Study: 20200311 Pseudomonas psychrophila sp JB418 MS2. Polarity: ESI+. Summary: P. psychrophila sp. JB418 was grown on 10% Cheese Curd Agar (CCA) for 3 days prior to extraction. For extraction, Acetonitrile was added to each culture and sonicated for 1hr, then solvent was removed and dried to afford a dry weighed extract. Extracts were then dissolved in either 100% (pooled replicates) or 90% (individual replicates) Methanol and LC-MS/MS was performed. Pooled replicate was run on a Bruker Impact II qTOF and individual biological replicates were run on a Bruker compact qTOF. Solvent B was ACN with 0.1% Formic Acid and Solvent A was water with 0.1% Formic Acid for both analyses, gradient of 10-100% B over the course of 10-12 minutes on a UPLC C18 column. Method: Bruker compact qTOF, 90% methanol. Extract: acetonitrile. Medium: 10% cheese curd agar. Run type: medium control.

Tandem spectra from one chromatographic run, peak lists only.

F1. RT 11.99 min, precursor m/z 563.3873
strong (>30%): 561.3920
medium (5-30%): 243.1651 293.2106 294.2086 321.2441 322.2390 323.2623 475.3372 475.3733 476.3267

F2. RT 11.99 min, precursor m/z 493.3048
strong (>30%): 174.0077 186.0928 243.1236 282.2906 325.1684 363.7874 381.2215 444.8039 491.2959 491.3435

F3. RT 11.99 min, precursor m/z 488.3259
strong (>30%): 488.3284
medium (5-30%): 145.1000 165.0973 177.1091 210.1194 277.2176 277.2612 302.2576 359.2218 486.4019

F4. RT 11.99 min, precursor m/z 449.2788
strong (>30%): 449.2849
weak (<5%): 156.1136 171.0663 188.0918 199.0938 215.0896 243.1151 288.1072 379.2204 447.3034

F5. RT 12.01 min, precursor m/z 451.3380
strong (>30%): 449.2849 451.3408

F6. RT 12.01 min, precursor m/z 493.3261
strong (>30%): 157.0723 172.8572 291.9004 318.7846 354.8362 381.8072 427.8395 450.3594 468.8674 491.3015

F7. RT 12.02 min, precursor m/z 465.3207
strong (>30%): 463.2938
medium (5-30%): 156.0869 205.0103 243.1629 254.1594 281.0370 355.2981 358.1133 372.1790 463.3829

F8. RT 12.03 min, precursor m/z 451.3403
strong (>30%): 449.2886
medium (5-30%): 155.0659 451.3452

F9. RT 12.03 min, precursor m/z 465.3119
strong (>30%): 463.3017
medium (5-30%): 146.0313 147.1097 172.1195 220.0230 289.0088 317.0695 353.1380 355.2748 405.2652

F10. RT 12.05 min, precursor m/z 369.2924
strong (>30%): 324.3267
medium (5-30%): 158.0976 325.3209 325.3488
weak (<5%): 153.0228

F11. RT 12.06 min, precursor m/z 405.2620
strong (>30%): 405.2636
medium (5-30%): 178.0760 196.1157
weak (<5%): 145.0006 156.9863 225.1236 293.1299 293.1648 350.2471 391.0759

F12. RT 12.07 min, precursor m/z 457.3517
strong (>30%): 457.3481
weak (<5%): 172.0029 172.1091 172.9830 207.1685 319.2543 329.0982 335.1376 455.3311 455.3803

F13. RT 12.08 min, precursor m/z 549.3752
strong (>30%): 321.1654 549.3764
medium (5-30%): 155.1054 195.0941 210.1861 211.2029 355.2870 439.3353 461.3216 547.3997

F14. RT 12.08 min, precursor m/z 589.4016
strong (>30%): 271.2101 293.1935 319.2148 319.2478 321.2539 424.3185 445.2878 501.3479 587.3756 587.4230

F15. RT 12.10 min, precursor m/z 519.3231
strong (>30%): 517.3715

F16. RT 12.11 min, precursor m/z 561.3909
strong (>30%): 561.3987
medium (5-30%): 475.3419
weak (<5%): 185.1317 199.1708 243.1540 271.1850 447.3064 475.3733 559.4080 559.5176

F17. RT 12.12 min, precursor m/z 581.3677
strong (>30%): 581.3666
medium (5-30%): 172.1157
weak (<5%): 173.1186 174.1112 386.9339 538.0379 538.0800 539.0339 540.0334 579.4282

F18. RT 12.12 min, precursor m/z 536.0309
strong (>30%): 167.9040 171.0385 172.1281 173.1238 176.8933 194.8836 208.8829 258.0627 306.1016 408.7907

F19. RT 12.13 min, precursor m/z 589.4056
strong (>30%): 271.1842 319.2234 445.2827 445.3297 473.3281 501.3495 587.4957
medium (5-30%): 384.0188 446.2930 468.1144

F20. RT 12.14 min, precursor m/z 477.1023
strong (>30%): 172.1152 173.1188 174.1114
medium (5-30%): 175.1173 290.0460 302.0450 474.3504 474.4040 475.0872 475.3502

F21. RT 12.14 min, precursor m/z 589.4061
strong (>30%): 271.1873 319.2195 445.3040 501.3717
medium (5-30%): 446.3007 447.3129 451.3350 479.3704 502.3610 502.3980

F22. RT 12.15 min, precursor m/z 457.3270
strong (>30%): 321.2697 455.3379 455.3807
medium (5-30%): 165.1143 283.2587 301.2630 320.2487 327.0870 334.2223 414.2949

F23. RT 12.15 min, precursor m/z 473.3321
strong (>30%): 172.1161
medium (5-30%): 173.1187 174.1115

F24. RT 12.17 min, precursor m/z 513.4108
strong (>30%): 513.4112
medium (5-30%): 511.3932
weak (<5%): 172.1225 256.2697 283.2697 283.3140 337.8186 497.2193 511.3291 511.4747

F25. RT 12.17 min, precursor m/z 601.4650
strong (>30%): 601.4628
weak (<5%): 157.0980 165.0932 176.0067 290.2258 317.1534 332.2126 422.0932 437.2317 599.4584

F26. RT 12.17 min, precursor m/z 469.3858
strong (>30%): 172.1167 469.3829
medium (5-30%): 173.1184 286.0343 467.3811

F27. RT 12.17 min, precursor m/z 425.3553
strong (>30%): 425.3607
medium (5-30%): 166.1192 187.0114 189.0190 203.1311 259.0547 301.1406 315.1298 423.3185 423.3487

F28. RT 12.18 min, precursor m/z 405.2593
strong (>30%): 405.2589
medium (5-30%): 180.0845
weak (<5%): 153.0699 155.0679 171.0661 178.0746 191.0534 194.1008 196.1137 293.1471

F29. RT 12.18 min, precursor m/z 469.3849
strong (>30%): 172.1162 469.3849
weak (<5%): 173.1208 286.0364 467.3700

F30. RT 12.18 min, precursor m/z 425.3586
strong (>30%): 425.3562
weak (<5%): 174.0238 184.0369 189.0174 301.1492 315.1244 378.1862 423.2783 423.3370 423.3968
